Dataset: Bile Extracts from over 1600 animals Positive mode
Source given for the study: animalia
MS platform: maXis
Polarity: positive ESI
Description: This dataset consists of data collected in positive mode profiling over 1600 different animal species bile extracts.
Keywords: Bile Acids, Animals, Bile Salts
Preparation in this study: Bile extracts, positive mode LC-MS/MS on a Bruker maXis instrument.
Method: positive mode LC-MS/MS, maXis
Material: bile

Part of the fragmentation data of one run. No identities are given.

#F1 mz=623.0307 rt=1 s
• 623.033:100.0
• 559.013:5.2
• 558.017:34.7
• 541.010:12.4
• 540.005:96.9
• 539.865:4.0
• 478.989:4.8
• 477.988:45.6
• 475.994:27.0
• 457.988:7.4
• 455.987:19.0
• 415.971:18.0
• 413.976:14.0
• 411.984:5.0
• 395.969:4.5
• 393.969:24.5
• 391.974:3.8
• 373.963:5.3
• 371.963:4.4
• 353.955:5.5
• 351.954:9.2
• 333.948:5.2
• 331.956:12.0
• 329.951:5.0
• 311.949:4.5
• 291.939:6.1
• 290.922:4.6
• 289.943:7.0
• 287.948:5.5
• 245.934:3.8

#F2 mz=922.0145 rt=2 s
• 922.010:100.0
• 790.005:6.6
• 304.276:3.4

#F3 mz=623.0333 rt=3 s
• 623.032:89.1
• 559.010:4.0
• 558.017:29.7
• 541.005:9.8
• 540.007:100.0
• 478.993:4.4
• 477.988:39.8
• 477.913:3.7
• 475.991:19.3
• 457.986:6.9
• 455.985:15.5
• 415.971:12.0
• 413.975:14.8
• 395.963:3.4
• 393.970:20.8
• 373.964:4.5
• 353.956:4.6
• 352.946:4.3
• 351.960:8.7
• 349.960:4.2
• 333.944:3.4
• 331.953:10.6
• 329.958:3.4
• 311.944:4.5
• 309.953:3.2
• 290.927:3.6
• 289.938:6.7
• 287.948:5.5
• 269.939:4.4
• 267.941:3.6
• 247.931:3.2

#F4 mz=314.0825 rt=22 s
• 314.080:84.6
• 312.096:7.2
• 297.078:23.2
• 296.070:100.0
• 295.998:7.5
• 294.189:7.9
• 278.057:18.1
• 236.129:9.4
• 225.071:9.1
• 224.056:27.4
• 224.026:21.2
• 218.112:10.5
• 217.121:6.4
• 202.070:8.3
• 201.065:14.5
• 196.094:16.2
• 194.077:7.9
• 194.038:6.8
• 187.103:6.3
• 185.053:6.3
• 184.061:8.3
• 182.090:11.8
• 178.067:9.9
• 166.061:11.7
• 166.031:6.9
• 165.050:20.3
• 149.058:7.9
• 147.044:9.8
• 143.113:7.4
• 137.076:15.7
• 136.071:35.8
• 135.050:6.7
• 124.043:12.6
• 123.042:11.3
• 114.050:6.7
• 110.063:7.6

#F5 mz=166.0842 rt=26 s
• 121.080:14.4
• 120.078:100.0
• 107.046:2.7
• 104.056:13.2
• 103.052:91.5

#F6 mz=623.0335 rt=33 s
• 623.031:89.2
• 559.017:4.4
• 558.016:30.9
• 557.922:4.5
• 541.012:11.5
• 540.007:100.0
• 478.997:4.9
• 477.987:40.4
• 475.991:23.4
• 457.992:5.7
• 455.986:19.7
• 416.953:3.9
• 415.970:14.8
• 414.969:4.1
• 413.976:16.8
• 395.968:4.9
• 394.974:3.9
• 393.969:24.1
• 391.965:3.6
• 373.965:5.9
• 353.948:7.2
• 352.947:4.0
• 351.961:13.3
• 349.959:4.0
• 333.940:6.1
• 331.954:11.6
• 311.936:3.6
• 309.955:3.2
• 291.937:4.3
• 290.928:5.0
• 289.944:4.3
• 287.947:4.2
• 269.938:5.1
• 245.929:3.4
• 204.969:3.5
• 125.990:4.7

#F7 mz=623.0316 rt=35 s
• 623.034:94.0
• 558.016:36.1
• 541.008:11.5
• 540.006:100.0
• 495.995:4.8
• 494.004:3.5
• 478.989:6.3
• 477.988:41.3
• 475.990:25.3
• 457.986:8.3
• 455.985:25.3
• 415.971:15.0
• 413.977:16.8
• 411.973:3.9
• 395.964:6.6
• 394.967:3.8
• 393.968:28.2
• 391.964:5.4
• 373.965:4.7
• 371.967:4.0
• 354.938:3.8
• 353.956:5.7
• 352.945:6.1
• 351.957:8.9
• 349.964:4.6
• 331.954:15.7
• 329.961:7.1
• 291.939:6.2
• 290.929:6.3
• 289.939:6.2
• 287.943:4.6
• 269.928:5.0
• 267.935:3.8
• 245.938:4.9
• 204.976:4.2
• 167.999:3.8

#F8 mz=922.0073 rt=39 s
• 922.018:100.0
• 849.327:4.5
• 606.079:6.1
• 489.154:5.0
• 412.055:4.4
• 376.012:4.9
• 353.206:5.1
• 323.121:4.7
• 280.082:9.0
• 271.093:4.8
• 252.101:5.0
• 243.059:4.7

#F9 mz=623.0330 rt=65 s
• 623.034:90.5
• 559.021:4.9
• 558.016:35.9
• 541.008:12.1
• 540.007:100.0
• 478.964:3.4
• 477.990:44.4
• 475.993:25.3
• 457.980:7.3
• 455.985:20.1
• 415.972:16.8
• 413.976:15.8
• 411.985:3.2
• 395.965:4.6
• 393.969:26.3
• 391.978:4.0
• 373.965:5.0
• 354.943:3.1
• 353.958:4.2
• 351.957:7.5
• 349.961:3.1
• 333.946:3.5
• 331.955:16.2
• 329.959:6.8
• 309.954:3.7
• 291.937:4.2
• 290.925:5.1
• 289.943:8.0
• 287.945:4.9
• 269.937:4.9
• 245.938:3.5
• 168.001:3.5
• 125.989:3.8

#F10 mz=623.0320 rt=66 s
• 623.031:87.4
• 559.016:3.8
• 558.016:38.8
• 541.010:11.4
• 540.006:100.0
• 539.882:3.5
• 478.987:6.2
• 477.988:41.0
• 475.991:23.4
• 457.985:6.6
• 455.987:21.1
• 415.967:16.0
• 413.978:15.2
• 395.967:6.3
• 393.969:27.0
• 391.971:4.1
• 373.964:5.1
• 353.952:5.7
• 352.942:4.1
• 351.961:11.5
• 333.947:3.9
• 331.951:12.5
• 329.960:5.8
• 291.937:6.0
• 290.925:5.2
• 289.943:7.9
• 287.942:5.0
• 274.934:3.5
• 267.941:6.2
• 248.976:3.8
• 204.972:4.2
• 125.990:5.8

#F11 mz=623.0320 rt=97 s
• 623.032:89.4
• 559.013:3.9
• 558.017:37.0
• 541.006:10.7
• 540.007:100.0
• 478.979:4.7
• 477.990:39.0
• 475.993:24.1
• 457.985:9.0
• 455.987:25.1
• 415.972:13.9
• 413.975:17.3
• 411.981:4.0
• 395.965:4.1
• 393.969:27.1
• 391.971:3.5
• 373.950:3.8
• 353.952:5.4
• 352.947:3.8
• 351.960:9.4
• 349.965:3.3
• 333.950:5.1
• 331.953:13.2
• 329.958:3.2
• 311.950:4.1
• 291.941:5.4
• 290.923:6.0
• 289.940:8.2
• 287.948:6.7
• 285.946:3.3
• 269.936:4.6
• 204.975:4.4
• 125.989:4.8

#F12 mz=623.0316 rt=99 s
• 623.033:79.5
• 558.016:32.6
• 541.013:13.9
• 540.007:100.0
• 494.010:3.2
• 478.993:5.3
• 477.990:40.8
• 475.993:22.8
• 457.986:7.9
• 455.990:21.8
• 416.960:3.6
• 415.973:15.2
• 413.975:18.2
• 395.971:4.5
• 393.969:25.3
• 391.973:5.9
• 373.961:3.8
• 353.946:4.4
• 352.942:3.9
• 351.959:6.3
• 349.961:4.4
• 333.950:4.8
• 331.952:11.3
• 329.950:5.9
• 292.921:3.2
• 291.940:4.5
• 290.926:4.0
• 289.941:9.3
• 287.945:3.8
• 269.934:3.6
• 247.934:3.3
• 245.936:3.8
• 204.972:3.2
• 125.991:4.9

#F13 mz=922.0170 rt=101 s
• 922.012:100.0
• 677.991:4.2
• 524.838:2.7

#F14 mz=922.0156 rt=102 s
• 922.017:100.0
• 789.979:3.5
• 677.952:5.4
• 654.111:3.4
• 538.211:3.2
• 354.929:3.1
• 294.024:3.2
• 234.078:7.2

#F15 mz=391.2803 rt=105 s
• 367.069:5.9
• 310.147:8.3
• 248.150:5.4
• 238.089:5.5
• 230.138:8.4
• 183.076:5.7
• 150.020:13.0
• 149.022:100.0

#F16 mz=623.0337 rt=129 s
• 623.032:85.2
• 559.020:4.8
• 558.016:34.2
• 541.012:13.3
• 540.005:100.0
• 478.989:5.1
• 478.958:3.6
• 477.991:37.9
• 475.993:28.6
• 457.977:6.4
• 455.988:23.0
• 415.971:14.2
• 414.971:3.4
• 413.975:15.5
• 411.980:4.0
• 395.967:3.7
• 393.968:24.5
• 373.967:5.0
• 353.953:5.2
• 352.944:4.7
• 351.957:10.4
• 349.964:5.0
• 333.947:4.8
• 331.953:12.2
• 329.956:6.5
• 309.951:3.5
• 291.936:6.0
• 290.927:5.3
• 289.941:8.4
• 287.948:5.3
• 274.929:3.7
• 269.932:3.3
• 248.979:4.4
• 245.936:3.5
• 204.970:3.3

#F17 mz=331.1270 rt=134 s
• 242.104:6.6
• 241.099:21.1
• 240.087:7.6
• 224.047:3.9
• 211.110:4.1
• 173.131:7.3
• 170.085:5.0
• 169.073:100.0
• 168.073:3.9
• 139.112:4.8
• 136.067:4.7
• 128.106:6.4
• 116.074:5.4

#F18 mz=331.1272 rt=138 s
• 331.126:55.9
• 313.126:2.6
• 271.106:4.0
• 269.041:2.2
• 242.100:3.5
• 241.091:10.4
• 228.096:2.1
• 196.068:2.0
• 182.081:2.6
• 178.034:2.9
• 173.126:2.6
• 172.119:2.2
• 171.015:2.1
• 170.077:16.4
• 170.025:2.3
• 169.074:100.0
• 168.934:2.1
• 167.017:2.2
• 142.123:2.0
• 112.077:3.1

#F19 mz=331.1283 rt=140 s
• 331.130:58.5
• 283.098:2.8
• 271.107:6.2
• 268.112:2.4
• 242.105:5.5
• 242.073:2.1
• 241.093:28.0
• 227.069:2.3
• 214.074:3.0
• 204.940:2.1
• 187.138:2.3
• 173.132:4.8
• 173.096:3.4
• 170.080:21.0
• 169.074:100.0
• 168.069:5.7
• 168.038:2.3
• 152.055:2.7
• 149.101:2.5
• 145.068:2.5
• 139.087:2.1
• 115.056:2.2
• 109.044:2.1

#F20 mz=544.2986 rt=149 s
• 526.243:2.5
• 370.212:3.1
• 369.201:2.9
• 358.186:4.2
• 358.155:3.3
• 343.154:4.0
• 340.175:3.0
• 316.189:2.8
• 308.161:3.1
• 298.185:4.8
• 292.130:3.1
• 284.129:4.7
• 275.146:4.5
• 274.137:18.4
• 272.168:4.6
• 271.167:22.6
• 269.147:2.8
• 256.134:5.6
• 244.170:5.9
• 243.168:21.9
• 231.083:4.6
• 201.111:5.1
• 198.130:2.7
• 188.109:5.6
• 188.090:5.3
• 187.105:100.0
• 185.092:15.5
• 184.071:2.7
• 183.146:9.1
• 173.132:2.5
• 167.083:6.5
• 157.098:17.7
• 131.085:7.0
• 130.084:34.4
• 115.094:3.0
• 110.066:2.5

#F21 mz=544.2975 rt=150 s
• 436.152:3.2
• 370.179:3.3
• 368.208:3.4
• 358.195:7.5
• 355.104:3.6
• 330.180:3.9
• 316.105:4.4
• 299.143:5.1
• 298.162:3.8
• 284.124:4.3
• 275.147:4.7
• 274.139:14.0
• 273.160:4.4
• 271.161:16.2
• 255.100:3.4
• 244.174:5.7
• 243.167:28.5
• 243.122:3.5
• 242.068:3.4
• 237.135:3.5
• 215.147:3.3
• 201.130:7.3
• 199.102:3.2
• 188.105:10.6
• 187.108:100.0
• 186.092:3.1
• 185.092:9.2
• 183.150:5.9
• 171.099:4.6
• 169.100:5.4
• 167.081:7.1
• 157.095:12.9
• 130.084:42.7
• 123.035:3.4
• 102.980:3.4
• 102.050:3.5

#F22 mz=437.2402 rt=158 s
• 333.174:3.8
• 302.147:12.3
• 249.120:11.5
• 233.114:3.4
• 232.115:10.0
• 231.112:74.9
• 231.062:4.9
• 222.128:10.6
• 221.126:40.6
• 217.048:3.7
• 215.144:3.5
• 214.093:6.5
• 203.117:9.6
• 190.128:4.9
• 189.124:46.5
• 186.086:9.8
• 177.100:14.9
• 176.103:64.6
• 173.080:6.2
• 171.113:3.6
• 160.063:3.4
• 159.089:5.9
• 158.098:3.9
• 155.081:10.7
• 148.074:6.7
• 145.093:34.8
• 143.117:5.3
• 143.095:3.4
• 139.052:6.6
• 136.070:4.4
• 129.101:4.9
• 127.086:5.4
• 121.082:3.4
• 120.079:100.0
• 118.085:15.9
• 112.034:3.9

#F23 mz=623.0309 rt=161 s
• 623.033:82.3
• 559.018:3.4
• 558.016:30.2
• 541.009:11.5
• 540.007:100.0
• 493.996:3.1
• 478.984:5.5
• 477.988:35.4
• 475.993:21.1
• 457.983:6.6
• 455.983:19.5
• 416.972:3.5
• 415.972:14.4
• 413.978:18.4
• 411.983:3.4
• 395.960:4.0
• 393.969:23.6
• 391.975:3.4
• 373.960:4.9
• 371.973:3.7
• 353.951:3.5
• 352.942:3.2
• 351.959:8.6
• 333.948:4.7
• 332.940:3.4
• 331.950:14.7
• 329.953:4.6
• 311.944:4.4
• 291.935:5.9
• 290.932:4.8
• 289.943:8.5
• 287.945:4.6
• 269.930:4.8
• 247.933:3.7
• 245.935:3.5
• 125.990:4.0

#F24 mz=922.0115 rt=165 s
• 922.014:100.0
• 912.377:3.7
• 826.919:4.7
• 789.996:3.8
• 766.196:5.1
• 701.244:3.6
• 677.967:4.0
• 639.022:4.0
• 582.097:3.6
• 566.155:3.7
• 558.282:4.7
• 432.135:3.9
• 367.167:3.9
• 301.074:12.8
• 246.182:4.6
• 241.045:3.8
• 187.092:3.6

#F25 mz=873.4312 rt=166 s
• 873.442:28.2
• 646.342:8.5
• 645.315:26.9
• 629.293:6.0
• 628.286:13.4
• 610.276:13.2
• 560.287:7.1
• 559.287:31.0
• 559.224:6.0
• 558.288:100.0
• 558.146:6.0
• 541.259:9.7
• 539.242:8.4
• 529.225:9.1
• 528.245:9.4
• 459.223:8.6
• 442.192:7.5
• 441.209:24.7
• 401.202:9.2
• 382.176:8.9
• 339.123:6.7
• 335.141:6.1
• 330.176:15.8
• 329.140:7.2
• 317.180:6.6
• 316.146:7.3
• 313.150:36.6
• 295.132:12.6
• 246.144:19.0
• 243.121:6.0
• 242.112:29.2
• 229.119:22.0
• 228.135:9.2
• 201.123:11.6
• 200.099:10.5
• 155.083:10.6

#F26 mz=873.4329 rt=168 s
• 873.442:14.1
• 855.444:4.6
• 757.347:5.1
• 756.350:6.2
• 646.320:4.7
• 645.331:12.5
• 645.279:6.7
• 628.302:6.0
• 628.261:6.0
• 610.284:5.2
• 560.283:6.6
• 559.295:30.7
• 558.290:100.0
• 557.271:5.1
• 541.262:6.9
• 540.274:5.1
• 529.236:5.7
• 459.211:5.3
• 441.207:28.5
• 401.203:8.4
• 400.188:7.8
• 382.160:5.4
• 330.180:6.6
• 317.151:5.8
• 316.157:11.2
• 314.159:5.7
• 313.147:12.5
• 295.144:6.1
• 259.126:4.5
• 246.146:16.6
• 242.115:15.0
• 229.118:10.2
• 228.122:7.7
• 224.101:8.0
• 214.116:5.7
• 201.123:10.5

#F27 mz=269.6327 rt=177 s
• 256.114:24.1
• 255.105:79.7
• 230.166:8.7
• 225.122:8.1
• 214.088:12.6
• 213.132:8.5
• 213.085:19.2
• 212.175:10.3
• 212.109:22.0
• 207.096:7.6
• 206.165:7.7
• 204.123:7.8
• 196.064:12.7
• 195.079:25.2
• 185.097:10.4
• 184.118:10.3
• 171.098:8.4
• 169.095:11.0
• 167.085:12.4
• 166.080:11.5
• 166.062:8.8
• 153.068:11.7
• 146.054:11.7
• 143.081:15.9
• 142.099:11.9
• 141.086:9.2
• 139.111:8.5
• 139.066:7.6
• 136.080:7.7
• 127.089:9.7
• 121.077:18.0
• 120.079:100.0
• 120.044:7.8
• 112.057:12.9
• 110.065:17.1
• 103.054:17.7

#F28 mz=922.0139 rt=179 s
• 922.010:100.0
• 832.817:3.6
• 700.774:3.7
• 622.023:3.6
• 617.194:4.1
• 585.236:3.6
• 584.244:8.7
• 584.206:3.9
• 567.208:3.7
• 545.270:3.5
• 444.137:3.7
• 420.122:3.8
• 360.141:4.4
• 324.045:3.5
• 323.059:4.0
• 255.141:3.6
• 243.140:3.8
• 237.231:5.2
• 217.113:9.5
• 213.096:4.3
• 148.052:5.6
• 115.089:4.5

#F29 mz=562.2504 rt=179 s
• 364.182:2.1
• 218.121:10.8
• 217.117:100.0
• 199.106:6.4
• 171.115:2.6
• 121.083:2.9
• 120.078:26.5

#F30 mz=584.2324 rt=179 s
• 584.234:100.0
• 567.250:8.1
• 566.227:11.5
• 566.187:5.5
• 541.124:4.0
• 540.214:11.0
• 526.163:4.7
• 523.233:12.6
• 522.234:35.5
• 484.186:22.9
• 483.186:53.7
• 483.086:5.3
• 482.187:4.2
• 465.172:7.7
• 438.149:3.7
• 386.129:11.1
• 371.208:7.7
• 371.177:4.3
• 368.118:8.1
• 340.121:5.1
• 338.113:7.6
• 324.164:5.0
• 228.092:4.0
• 221.083:4.9
• 221.047:4.9
• 218.119:6.2
• 217.119:10.8
• 215.138:6.0
• 210.126:5.2
• 187.116:4.4
• 186.088:5.2
• 185.090:6.1
• 184.076:5.4
• 138.054:4.3
• 120.070:4.9
• 110.070:4.8
